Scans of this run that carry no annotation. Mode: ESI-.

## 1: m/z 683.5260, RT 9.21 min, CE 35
505.318	100
637.414	46

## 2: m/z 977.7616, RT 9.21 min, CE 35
103.937	7
141.185	9
142.919	10
146.920	9
155.002	11
213.102	11
255.231	15
281.247	100
638.781	11
752.751	12

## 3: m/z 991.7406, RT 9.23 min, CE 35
167.107	2
171.102	3
179.106	3
180.998	2
255.232	5
281.247	100
282.251	8
287.164	2
289.179	4
290.134	2
307.190	7
325.199	2
352.031	2
417.964	2
447.340	2
571.689	2
574.328	3
645.471	2
827.639	12
841.675	3
909.712	4
927.723	14

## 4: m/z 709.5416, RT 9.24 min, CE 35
112.985	100
148.827	68
331.713	57
377.775	61
399.003	62
426.189	67

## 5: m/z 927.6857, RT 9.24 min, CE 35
98.054	22
98.914	27
109.122	23
112.985	77
113.859	25
131.871	28
135.824	28
213.881	35
239.991	39
259.990	40
317.108	38
547.247	39
547.775	43
707.489	45
791.379	43
799.664	100

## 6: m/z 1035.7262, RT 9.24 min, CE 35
104.042	14
109.913	14
112.985	69
255.978	25
274.295	24
281.247	39
304.032	21
307.233	21
340.246	23
419.261	24
760.959	27
990.739	100

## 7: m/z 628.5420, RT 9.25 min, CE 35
76.892	72
93.952	74
96.008	63
339.305	74
387.073	69
628.545	100

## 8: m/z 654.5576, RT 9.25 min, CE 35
88.962	66
287.794	81
312.297	78
341.730	82
400.285	80
430.983	100
538.375	86
635.149	74

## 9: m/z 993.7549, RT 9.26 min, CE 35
104.109	3
106.124	3
112.985	8
113.025	3
144.944	4
155.107	10
169.915	4
209.117	6
212.857	4
281.247	100
282.250	18
432.024	5
468.487	5
531.343	5
657.762	5
657.827	5
704.708	5
829.644	10
929.737	6

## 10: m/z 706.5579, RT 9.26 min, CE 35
91.881	14
112.986	100
274.012	17
295.102	15
336.397	16

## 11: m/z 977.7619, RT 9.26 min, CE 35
120.955	10
131.040	11
133.040	12
158.176	13
182.987	14
281.247	100
282.251	18
311.221	17
412.987	16
415.198	15
418.096	16
439.506	19
474.501	15
629.881	18
777.743	16
900.011	16
930.870	19

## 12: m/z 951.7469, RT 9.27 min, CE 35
103.036	14
178.209	20
238.899	20
253.215	23
255.232	73
281.247	100
353.746	22
358.740	22
629.685	23
634.466	23
754.105	22
778.883	23

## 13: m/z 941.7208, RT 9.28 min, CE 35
104.004	46
124.904	56
281.247	95
309.188	84
601.883	100

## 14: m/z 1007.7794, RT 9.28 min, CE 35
112.985	9
255.232	14
281.247	100
283.262	10
392.185	8
438.215	8
487.729	9
506.034	9
568.654	8
831.631	10
943.595	10

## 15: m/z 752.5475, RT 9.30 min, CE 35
100.933	74
104.123	12
115.920	46
155.875	17
158.895	20
158.975	100
422.156	23
434.740	20
706.498	74

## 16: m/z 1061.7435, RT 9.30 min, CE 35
111.938	21
112.985	100
127.837	16
131.043	17
137.965	19
185.777	26
187.042	24
212.823	24
262.159	25
281.247	42
337.907	24
396.880	23
504.870	24
878.527	23
882.112	32
951.171	33
999.025	31
1015.823	46

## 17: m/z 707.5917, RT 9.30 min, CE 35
84.491	16
86.771	18
112.986	88
147.280	16
147.290	20
147.298	16
147.308	58
147.318	37
147.328	25
167.974	14
173.404	100
369.512	14
388.515	18
439.236	18

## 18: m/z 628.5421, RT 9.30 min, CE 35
144.111	39
168.021	39
542.324	41
593.106	42
628.541	100

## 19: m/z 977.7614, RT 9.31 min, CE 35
103.903	11
131.864	13
134.843	12
136.059	14
155.871	18
202.994	15
281.247	100
346.737	19
382.200	17
618.833	20
706.150	20
808.134	22
816.152	19
913.721	19

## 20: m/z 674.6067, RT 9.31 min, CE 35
116.003	85
176.981	88
179.861	100
284.138	88
364.103	94
366.291	87
511.750	98
521.521	88

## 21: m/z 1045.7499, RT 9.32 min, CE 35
112.985	80
132.056	34
134.863	28
135.959	38
138.861	35
281.247	100
282.875	40
287.831	41
438.650	50
677.620	44
697.200	49
719.438	47
812.369	52
911.644	62

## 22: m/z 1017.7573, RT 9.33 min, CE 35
104.049	25
109.898	30
112.985	94
114.024	31
138.150	35
139.004	32
153.967	32
212.927	47
245.229	42
281.248	100
282.251	54
341.227	47
356.929	45
449.407	57
616.464	49
643.971	45
665.233	45

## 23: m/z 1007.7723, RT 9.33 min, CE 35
102.112	5
102.956	6
112.985	10
124.966	7
147.925	9
164.811	9
253.216	11
255.231	9
281.247	100
283.264	12
296.689	12
476.771	11
486.551	9
706.947	11
815.635	12

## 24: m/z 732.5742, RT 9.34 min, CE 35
84.112	6
88.087	6
88.943	7
107.983	8
110.989	9
111.143	9
112.972	9
112.985	53
137.852	11
152.874	11
238.213	13
301.972	15
306.034	15
318.683	14
382.060	17
393.858	14
462.283	16
555.336	19
597.379	20
627.518	100
687.433	58
687.576	89

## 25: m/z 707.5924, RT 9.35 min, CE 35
83.292	11
92.499	10
112.985	12
135.290	10
173.402	100
173.412	38
417.203	14
559.637	13

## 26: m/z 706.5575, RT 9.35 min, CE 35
99.137	35
112.981	38
112.986	100
137.832	37
176.823	36
298.681	38
323.990	36

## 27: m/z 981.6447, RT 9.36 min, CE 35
98.126	11
101.988	9
105.976	11
109.107	10
109.937	11
112.985	74
118.996	14
130.991	12
237.996	16
255.231	51
281.247	100
294.764	20
345.057	17
410.699	20
448.706	19
483.922	17
614.652	19
785.652	37
935.668	37
947.498	21

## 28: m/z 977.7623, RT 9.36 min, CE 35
107.124	6
120.941	7
153.010	6
174.955	19
182.897	9
237.235	9
281.247	100
282.251	11
501.415	11
951.651	10

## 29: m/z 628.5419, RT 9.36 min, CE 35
90.968	70
95.926	73
216.086	78
392.974	67
459.721	80
534.409	73
565.484	100

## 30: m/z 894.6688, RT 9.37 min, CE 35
106.971	58
127.975	78
201.049	79
442.905	100

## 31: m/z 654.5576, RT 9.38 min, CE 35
84.986	70
105.038	67
116.079	68
124.141	100
212.097	80
415.114	81
522.667	74
654.557	94

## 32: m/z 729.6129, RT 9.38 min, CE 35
85.981	80
87.011	82
130.885	100
307.311	78
599.958	83
623.240	80

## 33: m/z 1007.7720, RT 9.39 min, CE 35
108.924	8
126.867	7
126.874	7
135.129	9
142.986	7
145.893	9
151.038	8
224.038	9
233.794	8
238.921	10
248.202	11
255.232	14
265.106	10
281.247	100
600.375	12
911.915	13
947.369	13

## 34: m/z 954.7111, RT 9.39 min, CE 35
100.963	2
108.009	2
129.004	2
131.917	3
215.110	3
304.842	3
479.823	3
570.749	4
625.052	4
713.914	4
776.547	23
886.806	4
908.644	100
949.584	4

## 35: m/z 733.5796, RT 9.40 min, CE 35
84.927	5
112.985	22
132.850	10
150.937	11
183.153	11
226.126	11
274.106	11
297.058	12
409.870	15
464.283	18
465.287	15
555.335	16
597.384	19
627.519	100
633.824	14
665.171	15
683.034	13
687.435	49
687.576	90

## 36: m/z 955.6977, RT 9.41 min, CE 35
99.867	3
101.011	3
104.023	4
117.149	3
122.025	4
134.874	4
255.231	12
265.130	6
279.744	7
281.248	7
500.609	6
654.450	6
777.542	39
802.573	12
819.581	19
909.646	100

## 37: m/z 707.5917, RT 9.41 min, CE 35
110.039	71
113.947	76
141.813	82
315.349	90
444.180	86
519.879	93
537.424	100

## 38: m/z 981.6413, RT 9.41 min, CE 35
112.985	27
126.836	12
168.979	16
180.895	17
211.176	15
245.965	19
255.232	53
267.246	19
281.247	100
442.851	22
501.982	21
512.733	19
680.677	25
716.768	24
935.673	50

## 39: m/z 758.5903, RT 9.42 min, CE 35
89.075	22
99.051	24
112.985	100
139.006	99
217.012	40
282.245	44
283.203	46
291.301	48
406.320	46
555.755	60
686.666	58

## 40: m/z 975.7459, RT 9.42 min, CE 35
98.054	4
102.068	5
115.859	5
120.026	5
133.907	5
146.960	19
174.955	23
255.232	10
260.714	10
262.979	8
281.247	100
282.250	17
283.262	9
287.862	7
469.191	7
550.171	8
751.036	8
797.561	8
899.330	10
948.045	9

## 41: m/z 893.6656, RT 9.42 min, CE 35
111.989	61
120.876	65
127.868	58
132.951	71
301.273	96
332.317	90
358.783	91
660.396	100

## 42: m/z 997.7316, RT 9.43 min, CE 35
99.940	8
103.862	8
147.082	11
167.142	11
213.091	21
242.291	17
255.232	23
269.189	34
281.247	100
313.179	50
331.189	26
510.300	19
520.097	15
819.584	64
933.722	38
951.717	24

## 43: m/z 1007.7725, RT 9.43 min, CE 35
100.088	9
112.985	14
115.002	11
120.946	10
122.034	10
128.961	12
138.022	11
201.802	15
232.905	15
255.231	32
280.907	16
281.247	100

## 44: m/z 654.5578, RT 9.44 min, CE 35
116.956	89
175.110	100
176.968	80
217.022	79
408.175	87
500.160	99

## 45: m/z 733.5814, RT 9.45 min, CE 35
84.063	6
146.845	12
196.069	13
220.110	13
385.447	14
555.339	22
627.519	100
687.434	47
687.575	89
693.707	15
709.887	16

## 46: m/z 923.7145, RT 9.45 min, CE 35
151.161	33
157.112	38
171.014	38
172.044	43
177.828	44
220.256	45
255.232	100
262.125	49
283.238	45
463.689	44
743.612	52
744.394	53

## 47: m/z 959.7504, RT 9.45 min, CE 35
106.123	27
114.917	30
116.958	32
135.165	31
142.176	34
156.896	33
169.818	34
223.123	38
255.232	89
281.247	74
377.753	54
486.937	41
631.643	43
735.983	41
823.590	45
833.199	50
869.687	41
959.748	100

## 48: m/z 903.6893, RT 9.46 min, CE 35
158.107	58
180.189	62
186.933	70
193.015	88
243.946	70
268.941	81
281.248	86
293.209	75
358.265	75
395.820	83
418.386	81
420.794	91
509.432	72
897.172	100

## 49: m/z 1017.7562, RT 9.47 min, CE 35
106.102	9
112.985	28
191.086	12
202.776	15
255.231	39
281.247	100
444.937	15
552.569	14
704.317	16
953.736	39

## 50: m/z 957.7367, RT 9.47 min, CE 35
114.981	23
126.925	24
145.036	33
191.801	29
207.221	31
281.247	73
478.175	44
580.709	34
642.187	38
779.547	49
821.591	48
853.566	41
893.635	36
911.644	100
957.740	57

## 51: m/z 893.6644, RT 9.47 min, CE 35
95.106	34
157.881	66
160.107	52
195.958	64
199.156	57
218.275	64
223.854	64
328.849	76
359.370	85
412.266	64
466.939	80
486.016	70
517.814	75
517.880	75
565.830	70
623.320	74
799.817	100
848.609	79

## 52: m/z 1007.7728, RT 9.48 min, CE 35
149.075	26
207.952	23
255.231	26
281.247	100
371.315	24
421.469	31
635.156	29
648.537	29
932.312	27
936.280	28

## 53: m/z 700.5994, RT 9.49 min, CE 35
104.120	35
134.101	31
136.946	29
190.171	33
423.029	31
465.104	31
522.347	100
654.444	67
700.607	69

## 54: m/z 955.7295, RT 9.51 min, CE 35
96.960	3
114.890	3
127.169	3
133.999	3
217.964	4
218.834	4
255.232	11
281.247	8
554.704	5
558.141	5
610.503	5
777.544	39
802.571	8
819.582	24
860.285	6
891.629	6
909.646	100

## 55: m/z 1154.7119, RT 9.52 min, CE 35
111.974	42
112.985	62
130.122	46
142.067	54
148.843	53
332.060	58
382.213	67
437.788	71
452.189	60
972.731	100
994.708	83

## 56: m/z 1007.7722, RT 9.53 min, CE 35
99.022	17
101.071	19
106.035	23
123.888	22
160.961	29
188.059	29
253.215	35
263.308	28
269.174	37
281.247	100
283.263	62
312.736	31
331.375	34
333.950	28
529.718	32
535.148	35
915.933	35
943.788	53

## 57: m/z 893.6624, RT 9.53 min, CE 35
106.044	50
124.166	45
140.164	53
207.190	77
209.131	71
249.869	75
260.080	62
294.703	70
351.347	66
381.420	69
419.894	94
428.968	76
486.331	72
534.920	81
797.643	100

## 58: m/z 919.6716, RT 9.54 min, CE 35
542.567	2
627.520	2
741.528	4
741.604	100
759.057	2
759.615	4
873.699	43

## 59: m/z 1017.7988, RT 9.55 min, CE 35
223.133	7
244.734	7
255.231	11
265.219	7
281.247	100
283.262	8
322.027	8
343.925	7
352.170	7
402.483	7
445.668	8
489.684	7
580.597	7
636.701	8
792.237	8
818.098	9
825.655	14
853.653	27
909.713	7
922.677	7
935.726	11
953.739	9

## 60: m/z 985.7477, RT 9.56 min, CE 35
135.157	17
171.102	21
224.865	19
255.232	62
281.247	100
283.263	34
418.933	24
488.900	25
646.852	27
666.000	23
744.272	26
904.991	25

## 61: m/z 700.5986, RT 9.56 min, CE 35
138.995	44
176.169	42
180.889	44
218.104	40
254.760	43
396.144	46
510.725	45
522.346	75
654.442	100

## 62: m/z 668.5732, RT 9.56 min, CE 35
118.442	13
147.282	16
147.292	21
147.301	16
147.311	52
147.320	27
147.330	24
147.338	12
173.408	100
177.758	14
186.318	12
235.384	15
311.945	13
338.141	13
364.454	13
446.340	12

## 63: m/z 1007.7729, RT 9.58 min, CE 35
119.919	21
149.157	26
174.035	30
176.998	32
195.249	28
213.075	35
219.033	31
239.142	29
281.247	100
301.206	37
396.214	34
659.185	34
703.953	33
764.323	41
943.788	50

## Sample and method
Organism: Homo sapiens
Mass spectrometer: Obitrap ID-X Tribrid
Decomposition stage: Skeletonised
Clinical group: deceased body donor
Material: tibial bone
Time: 872 days post-mortem
Method: HILIC, negative ESI, metabolomics
Dataset: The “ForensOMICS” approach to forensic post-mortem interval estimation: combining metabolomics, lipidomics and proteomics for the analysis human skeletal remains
